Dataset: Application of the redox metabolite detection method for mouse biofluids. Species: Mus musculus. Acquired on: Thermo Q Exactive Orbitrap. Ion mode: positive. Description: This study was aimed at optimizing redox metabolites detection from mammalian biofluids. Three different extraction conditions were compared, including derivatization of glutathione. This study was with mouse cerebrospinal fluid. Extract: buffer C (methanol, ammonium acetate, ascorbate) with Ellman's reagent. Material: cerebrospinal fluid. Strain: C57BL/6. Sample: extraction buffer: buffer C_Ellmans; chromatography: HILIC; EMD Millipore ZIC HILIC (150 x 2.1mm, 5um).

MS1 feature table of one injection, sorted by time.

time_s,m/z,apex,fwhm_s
1118,418.893,2.3e4,27
1118,210.112,1.9e4,20
1118,109.076,1.9e4,27
1120,220.177,2.0e4,30
1120,344.227,2.0e4,12
1120,184.133,2.0e4,33
1121,438.840,2.9e4,47
1121,448.290,2.8e4,36
1121,125.038,2.6e4,36
1121,166.046,2.6e4,279
1121,180.159,2.3e4,97
1121,280.162,2.1e4,97
1121,223.096,1.9e4,42
1123,300.923,3.2e4,127
1123,131.085,2.9e4,246
1123,220.919,2.6e4,124
1123,327.077,2.3e4,27
1124,120.089,2.3e4,36
1124,115.112,1.9e4,42
1124,424.363,1.9e4,29
1126,119.040,6.3e4,157
1126,196.967,4.0e4,83
1126,238.180,3.2e4,241
1126,156.102,2.8e4,308
1126,182.024,2.7e4,20
1126,168.158,2.5e4,29
1126,152.118,2.1e4,15
1126,153.102,2.1e4,53
1126,196.133,1.9e4,12
1127,79.021,2.4e4,29
1127,138.103,2.2e4,47
1127,200.951,1.9e4,26
1127,152.071,1.8e4,11
1129,252.123,2.9e4,195
1129,375.902,2.8e4,124
1129,137.984,2.7e4,42
1129,193.122,2.4e4,71
1129,312.228,2.2e4,32
1130,139.018,6.4e4,9
1130,126.055,3.6e4,21
